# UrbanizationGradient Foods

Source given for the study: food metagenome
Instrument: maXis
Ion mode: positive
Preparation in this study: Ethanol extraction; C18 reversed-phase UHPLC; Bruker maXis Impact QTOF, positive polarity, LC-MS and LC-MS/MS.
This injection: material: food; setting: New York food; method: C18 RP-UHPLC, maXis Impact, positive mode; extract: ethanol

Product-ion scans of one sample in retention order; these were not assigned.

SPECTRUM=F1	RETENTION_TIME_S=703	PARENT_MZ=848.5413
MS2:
m/z 146.9836: 29
m/z 575.5065: 10
m/z 597.4836: 19
m/z 598.4931: 7
m/z 721.4785: 37
m/z 722.4788: 18
m/z 723.4779: 6
m/z 780.5520: 100
m/z 781.5571: 42
m/z 782.5599: 17
$$$$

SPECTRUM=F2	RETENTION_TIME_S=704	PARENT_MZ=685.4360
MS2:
m/z 683.5273: 1
m/z 685.4365: 100
$$$$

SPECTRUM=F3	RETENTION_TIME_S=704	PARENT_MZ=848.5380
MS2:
m/z 146.9823: 28
m/z 575.5031: 10
m/z 597.4869: 20
m/z 598.4866: 9
m/z 721.4774: 30
m/z 722.4813: 18
m/z 723.4880: 8
m/z 780.5490: 100
m/z 781.5538: 43
m/z 782.5575: 9
$$$$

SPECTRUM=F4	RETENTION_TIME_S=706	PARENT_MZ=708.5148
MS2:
m/z 439.2038: 12
m/z 495.2658: 62
m/z 496.2690: 30
m/z 551.3313: 100
m/z 552.3335: 35
m/z 607.3917: 94
m/z 608.3958: 52
m/z 663.4554: 83
m/z 664.4569: 41
m/z 665.4620: 10
$$$$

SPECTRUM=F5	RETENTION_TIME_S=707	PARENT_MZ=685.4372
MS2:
m/z 685.2811: 1
m/z 685.4368: 100
$$$$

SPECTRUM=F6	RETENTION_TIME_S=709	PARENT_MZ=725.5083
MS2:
m/z 148.9980: 18
m/z 577.5214: 4
m/z 599.5018: 7
m/z 685.4364: 100
m/z 686.4417: 43
m/z 687.4443: 8
m/z 725.5063: 11
$$$$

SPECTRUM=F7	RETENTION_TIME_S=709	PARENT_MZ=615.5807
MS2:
m/z 613.4846: 5
m/z 615.5819: 100
$$$$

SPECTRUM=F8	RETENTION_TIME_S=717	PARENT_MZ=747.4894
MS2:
m/z 148.9993: 15
m/z 170.9782: 7
m/z 184.0727: 7
m/z 327.2289: 7
m/z 469.2747: 7
m/z 491.2578: 8
m/z 603.5344: 11
m/z 625.5167: 9
m/z 745.4763: 9
m/z 747.4909: 100
$$$$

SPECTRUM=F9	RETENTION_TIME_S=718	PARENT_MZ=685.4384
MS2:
m/z 615.4968: 34
m/z 616.4998: 13
m/z 617.4962: 4
m/z 683.4355: 4
m/z 685.4362: 100
$$$$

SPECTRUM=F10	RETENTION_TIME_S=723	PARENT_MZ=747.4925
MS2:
m/z 148.9968: 15
m/z 170.9830: 6
m/z 301.2114: 5
m/z 469.2716: 8
m/z 491.2472: 9
m/z 603.5425: 7
m/z 625.5180: 6
m/z 744.4974: 7
m/z 745.4800: 7
m/z 747.4924: 100
$$$$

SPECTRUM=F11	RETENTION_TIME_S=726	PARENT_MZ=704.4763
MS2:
m/z 184.0746: 42
m/z 394.2448: 31
m/z 417.2495: 35
m/z 577.5266: 34
m/z 641.5097: 100
m/z 690.1311: 32
$$$$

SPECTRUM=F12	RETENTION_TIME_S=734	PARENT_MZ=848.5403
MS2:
m/z 146.9832: 30
m/z 575.5134: 5
m/z 597.4875: 30
m/z 598.4947: 14
m/z 721.4814: 41
m/z 722.4843: 18
m/z 723.4868: 4
m/z 780.5508: 100
m/z 781.5519: 62
m/z 782.5641: 15
$$$$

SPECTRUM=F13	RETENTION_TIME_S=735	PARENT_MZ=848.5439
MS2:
m/z 146.9829: 23
m/z 575.5045: 8
m/z 576.4988: 5
m/z 597.4885: 25
m/z 598.4888: 7
m/z 721.4750: 39
m/z 722.4827: 14
m/z 780.5539: 100
m/z 781.5588: 54
m/z 782.5593: 8
$$$$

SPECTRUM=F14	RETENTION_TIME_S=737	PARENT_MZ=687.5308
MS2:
m/z 627.5096: 32
m/z 628.5131: 26
m/z 684.4504: 5
m/z 685.4376: 100
m/z 687.5337: 19
$$$$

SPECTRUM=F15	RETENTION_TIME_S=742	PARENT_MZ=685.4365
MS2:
m/z 683.4324: 6
m/z 685.4354: 100
$$$$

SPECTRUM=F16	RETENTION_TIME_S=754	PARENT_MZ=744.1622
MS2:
m/z 184.0728: 5
m/z 301.2120: 5
m/z 461.2091: 6
m/z 469.2739: 7
m/z 491.2503: 8
m/z 649.4192: 6
m/z 729.1763: 5
m/z 741.4583: 6
m/z 742.5754: 5
m/z 744.1588: 100
$$$$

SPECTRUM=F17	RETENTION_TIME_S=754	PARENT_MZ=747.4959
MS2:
m/z 148.9958: 17
m/z 469.2731: 16
m/z 491.2525: 12
m/z 625.5143: 10
m/z 744.1605: 59
m/z 744.4942: 97
m/z 744.8284: 88
m/z 745.1639: 44
m/z 745.4966: 21
m/z 747.4918: 100
$$$$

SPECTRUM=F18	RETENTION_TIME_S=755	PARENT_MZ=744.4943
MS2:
m/z 184.0707: 6
m/z 452.2914: 5
m/z 469.2775: 6
m/z 491.2469: 9
m/z 539.8538: 6
m/z 729.1609: 6
m/z 729.8198: 4
m/z 741.4404: 8
m/z 744.4937: 100
$$$$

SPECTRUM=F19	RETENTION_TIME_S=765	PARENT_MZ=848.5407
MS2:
m/z 146.9830: 31
m/z 465.2393: 4
m/z 575.5031: 11
m/z 597.4893: 31
m/z 598.4872: 10
m/z 721.4761: 34
m/z 722.4780: 13
m/z 780.5530: 100
m/z 781.5566: 47
m/z 782.5624: 12
$$$$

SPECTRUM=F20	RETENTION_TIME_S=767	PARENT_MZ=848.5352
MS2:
m/z 146.9826: 33
m/z 164.9925: 5
m/z 575.5052: 13
m/z 597.4854: 27
m/z 598.4919: 12
m/z 721.4796: 45
m/z 722.4797: 18
m/z 780.5521: 100
m/z 781.5536: 57
m/z 782.5590: 20
$$$$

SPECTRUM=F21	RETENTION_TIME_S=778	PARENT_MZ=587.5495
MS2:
m/z 586.4113: 3
m/z 587.5494: 100
$$$$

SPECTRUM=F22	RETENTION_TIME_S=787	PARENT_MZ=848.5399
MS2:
m/z 146.9823: 25
m/z 575.5103: 10
m/z 576.5114: 5
m/z 597.4868: 27
m/z 598.4895: 10
m/z 721.4791: 34
m/z 722.4835: 15
m/z 780.5527: 100
m/z 781.5558: 50
m/z 782.5600: 14
$$$$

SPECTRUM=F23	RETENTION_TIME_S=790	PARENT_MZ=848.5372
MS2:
m/z 146.9832: 35
m/z 575.5041: 22
m/z 576.5072: 10
m/z 597.4864: 30
m/z 598.4903: 12
m/z 721.4786: 36
m/z 722.4791: 19
m/z 780.5538: 100
m/z 781.5546: 52
m/z 782.5572: 13
$$$$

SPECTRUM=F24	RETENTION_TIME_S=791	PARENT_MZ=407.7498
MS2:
m/z 86.0981: 26
m/z 125.0015: 47
m/z 163.0166: 78
m/z 174.9910: 30
m/z 184.0746: 100
m/z 185.0099: 31
m/z 189.0069: 39
m/z 199.0041: 23
m/z 334.1708: 29
m/z 335.1679: 24
$$$$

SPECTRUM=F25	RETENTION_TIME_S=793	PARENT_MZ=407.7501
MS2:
m/z 86.0981: 84
m/z 125.0013: 61
m/z 163.0166: 99
m/z 174.9897: 27
m/z 181.0262: 41
m/z 184.0747: 100
m/z 189.0075: 60
m/z 199.0045: 30
m/z 334.1695: 72
m/z 335.1671: 59
$$$$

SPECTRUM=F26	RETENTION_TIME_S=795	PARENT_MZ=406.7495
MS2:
m/z 86.0986: 20
m/z 125.0012: 28
m/z 163.0161: 41
m/z 184.0741: 31
m/z 331.1382: 12
m/z 333.1510: 41
m/z 335.1679: 100
m/z 336.1697: 22
m/z 351.1632: 20
m/z 353.1754: 15
$$$$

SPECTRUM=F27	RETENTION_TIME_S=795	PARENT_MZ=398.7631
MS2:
m/z 115.9613: 42
m/z 133.9725: 41
m/z 163.0167: 20
m/z 184.0721: 9
m/z 319.1961: 35
m/z 331.2164: 21
m/z 337.2045: 100
m/z 338.2095: 23
m/z 373.9616: 11
m/z 375.9644: 9
$$$$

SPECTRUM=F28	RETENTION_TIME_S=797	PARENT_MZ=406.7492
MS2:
m/z 86.0979: 17
m/z 125.0005: 26
m/z 163.0170: 39
m/z 184.0752: 23
m/z 333.1533: 42
m/z 335.1688: 100
m/z 336.1725: 24
m/z 336.8036: 19
m/z 351.1642: 16
m/z 353.1790: 17
$$$$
